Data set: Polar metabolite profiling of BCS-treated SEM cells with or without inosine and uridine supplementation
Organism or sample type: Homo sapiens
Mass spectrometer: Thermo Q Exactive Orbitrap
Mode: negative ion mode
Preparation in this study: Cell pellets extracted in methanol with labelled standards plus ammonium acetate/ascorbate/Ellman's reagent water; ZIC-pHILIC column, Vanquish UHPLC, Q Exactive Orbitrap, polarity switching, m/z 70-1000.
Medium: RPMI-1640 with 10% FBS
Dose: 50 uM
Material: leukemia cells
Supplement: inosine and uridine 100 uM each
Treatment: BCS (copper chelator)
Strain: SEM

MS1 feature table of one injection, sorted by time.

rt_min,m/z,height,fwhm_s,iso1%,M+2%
13.71,379.052,3.2e4,19,-,-
13.71,123.058,2.6e4,13,-,-
13.71,194.047,2.3e4,16,-,-
13.73,198.987,3.0e4,55,-,-
13.73,153.993,2.9e4,6,-,-
13.73,243.015,2.7e4,25,-,-
13.75,237.004,3.8e4,49,-,-
13.75,173.047,3.5e4,95,-,-
13.75,180.959,3.4e4,43,-,-
13.75,127.078,2.7e4,16,-,-
13.75,244.906,2.5e4,7,-,-
13.75,314.886,2.4e4,13,-,-
13.75,170.981,2.2e4,8,-,-
13.77,347.004,5.6e4,19,-,-
13.77,276.044,4.4e4,17,-,-
13.77,347.008,4.1e4,13,-,-
13.77,309.047,3.2e4,8,-,-
13.77,250.145,2.6e4,8,-,-
13.79,333.046,2.1e5,35,17,-
13.79,335.008,5.2e4,18,-,-
13.79,130.016,4.2e4,86,-,-
13.79,100.004,3.9e4,129,-,-
13.79,171.031,3.1e4,29,-,-
13.79,127.053,2.8e4,6,-,-
13.81,382.965,1.4e5,155,-,-
13.81,271.009,1.2e5,26,-,-
13.81,319.013,8.3e4,29,-,-
13.81,187.062,2.9e4,40,-,-
13.81,327.180,2.7e4,18,-,-
13.81,166.024,2.3e4,8,-,-
13.83,206.047,3.4e4,70,-,-
13.83,239.141,3.2e4,94,-,-
13.83,157.052,3.2e4,83,-,-
13.83,220.147,3.0e4,135,-,-
13.83,387.057,2.4e4,10,-,-
13.85,329.015,3.3e4,29,-,-
13.85,263.475,3.0e4,29,-,-
13.87,541.067,1.2e5,20,23,-
13.87,228.000,2.3e4,14,-,-
13.89,315.036,5.3e4,37,-,-
13.89,130.089,2.6e4,112,-,-
13.91,444.024,3.3e4,12,-,-
13.93,163.075,1.2e5,146,-,-
13.93,132.087,3.9e4,27,-,-
13.93,359.062,3.9e4,22,-,-
13.93,293.063,2.7e4,10,-,-
13.95,226.997,3.2e5,70,-,-
13.95,174.964,3.9e4,46,-,-
13.95,100.012,3.2e4,44,-,-
13.95,102.020,3.1e4,13,-,-
13.95,210.034,2.5e4,56,-,-
13.95,163.078,2.4e4,17,-,-
13.96,154.949,1.9e5,94,-,-
13.96,293.053,8.8e4,25,-,-
13.96,405.067,2.9e4,11,-,-
13.96,236.005,2.2e4,16,-,-
13.98,80.965,7.4e5,34,-,-
13.98,195.087,3.0e5,26,-,-
13.98,228.993,1.2e5,66,-,-
13.98,196.977,1.0e5,16,-,-
13.98,156.079,8.2e4,25,-,-
13.98,465.052,2.8e4,25,-,-
13.98,347.216,2.4e4,7,-,-
14.00,131.084,7.4e5,24,-,-
14.00,178.061,1.3e5,23,-,-
14.00,235.079,1.0e5,29,-,-
14.00,442.932,1.0e5,26,-,-
14.00,369.198,9.2e4,19,-,-
14.00,379.206,5.4e4,19,-,-
14.00,562.972,4.7e4,30,-,-
14.00,245.087,3.4e4,29,-,-
14.00,341.073,3.3e4,18,-,-
14.00,211.061,3.2e4,21,-,-
14.00,459.042,3.0e4,21,-,-
14.00,90.028,2.7e4,10,-,-
14.00,210.983,2.3e4,19,-,-
14.00,277.145,2.0e4,7,-,-
14.02,183.114,1.1e6,25,-,-
14.02,187.072,3.6e4,27,-,-
14.02,231.063,3.3e4,26,-,-
14.02,163.016,2.4e4,11,-,-
14.04,138.095,1.9e5,25,-,-
14.04,205.095,9.7e4,30,-,-
14.04,182.110,4.2e4,25,-,-
14.04,188.021,3.1e4,35,-,-
14.04,391.180,2.7e4,20,-,-
14.04,165.090,2.5e4,7,-,-
14.04,409.043,2.1e4,8,-,-
14.06,208.987,6.0e4,62,-,-
14.06,174.103,4.0e4,26,-,-
14.06,317.025,2.5e4,8,-,-
14.06,197.098,2.2e4,11,-,-
14.08,301.051,5.5e4,27,-,-
14.08,303.062,2.8e4,17,-,-
14.10,117.930,6.5e4,54,-,-
14.10,203.021,3.7e4,34,-,-
14.10,127.041,3.5e4,43,-,-
14.10,244.987,2.8e4,13,-,-
14.10,226.182,2.7e4,58,-,-
14.10,143.036,2.5e4,47,-,-
14.10,461.057,2.5e4,28,-,-
14.10,235.122,2.5e4,24,-,-
14.10,155.948,2.3e4,52,-,-
14.10,166.052,2.1e4,12,-,-
14.12,254.016,8.8e4,68,-,-
14.12,180.031,3.6e4,110,-,-
14.12,194.047,2.8e4,25,-,-
14.12,127.078,2.7e4,11,-,-
14.12,330.980,2.4e4,18,-,-
14.14,213.085,2.7e4,24,-,-
14.14,167.995,2.6e4,36,-,-
14.14,445.062,2.6e4,22,-,-
14.14,150.003,2.4e4,11,-,-
14.14,385.041,2.3e4,12,-,-
14.14,167.019,2.0e4,17,-,-
14.16,259.046,2.2e5,18,-,-
14.16,265.148,2.5e4,14,-,-
14.16,118.011,2.3e4,7,-,-
14.16,90.028,2.3e4,19,-,-
14.16,178.052,2.3e4,22,-,-
14.16,333.019,2.2e4,20,-,-
14.16,135.058,2.2e4,10,-,-
14.18,277.056,2.3e5,18,15,-
14.18,134.896,9.8e4,43,-,-
14.18,149.010,7.9e4,14,-,-
14.18,261.025,3.6e4,24,-,-
14.18,409.043,2.7e4,11,-,-
14.20,96.970,3.9e5,175,-,-
14.20,291.953,3.6e4,58,-,-
14.20,359.043,2.3e4,30,-,-
14.20,332.062,2.1e4,13,-,-
14.20,320.062,2.0e4,13,-,-
14.22,116.930,4.8e5,20,-,-
14.22,274.950,6.7e4,38,-,-
14.22,112.939,4.6e4,18,-,-
14.22,609.097,3.5e4,19,-,-
14.22,398.957,3.5e4,37,-,-
14.24,129.021,1.6e6,18,-,-
14.24,254.982,8.9e5,18,7,6
14.24,136.893,3.3e4,59,-,-
14.24,428.933,3.2e4,26,-,-
14.24,193.025,2.9e4,23,-,-
14.24,256.940,2.9e4,35,-,-
14.24,153.993,2.7e4,18,-,-
14.24,123.021,2.5e4,72,-,-
14.24,243.015,2.3e4,17,-,-
14.24,123.030,2.3e4,6,-,-
14.26,199.026,3.0e4,17,-,-
14.26,294.974,2.3e4,12,-,-
14.28,222.983,3.0e4,37,-,-
14.28,265.056,2.3e4,14,-,-
14.30,192.912,4.9e4,66,-,-
14.30,187.062,2.8e4,63,-,-
14.30,258.008,2.5e4,35,-,-
14.32,119.000,2.8e5,17,-,-
14.32,156.003,3.0e4,29,-,-
14.32,151.052,2.5e4,38,-,-
14.32,381.031,2.1e4,10,-,-
14.32,391.982,2.1e4,8,-,-
14.34,190.984,3.0e4,14,-,-
14.34,276.932,2.9e4,89,-,-
14.34,121.001,2.8e4,12,-,-
14.34,201.041,2.6e4,29,-,-
14.36,136.941,2.5e4,17,-,-
14.36,293.997,2.5e4,10,-,-
14.36,165.032,2.1e4,6,-,-
14.38,118.006,4.5e4,73,-,-
14.38,228.161,2.6e4,8,-,-
14.40,373.041,1.5e5,16,19,-
14.40,365.994,3.0e4,40,-,-
14.40,127.053,2.6e4,31,-,-
14.44,394.944,5.1e4,25,-,-
14.44,371.975,3.3e4,63,-,-
14.44,136.864,2.6e4,32,-,-
14.44,334.050,2.0e4,8,-,-
14.46,164.985,2.7e4,71,-,-
14.46,213.187,2.5e4,47,-,-
14.46,274.881,2.0e4,6,-,-
14.48,129.021,1.4e6,21,-,-
14.48,507.063,9.2e4,35,24,-
14.48,241.036,2.3e4,7,-,-
14.48,252.994,2.3e4,12,-,-
14.48,504.930,2.1e4,7,-,-
14.50,394.986,6.9e4,11,-,-
14.50,313.020,3.9e4,24,-,-
14.50,395.000,3.1e4,39,-,-
14.50,94.978,2.5e4,8,-,-
14.50,155.036,2.1e4,13,-,-
14.50,229.036,2.1e4,6,-,-
14.50,184.992,2.0e4,24,-,-
14.52,112.990,2.5e5,45,-,-
14.52,273.883,4.7e4,55,-,-
14.52,314.006,3.5e4,54,-,-
14.52,153.993,2.2e4,13,-,-
14.52,277.145,2.1e4,11,-,-
14.54,428.933,3.1e4,23,-,-
14.54,389.036,3.0e4,8,-,-
14.54,193.025,2.8e4,27,-,-
14.56,356.026,8.4e4,18,-,-
14.56,282.993,4.1e4,107,-,-
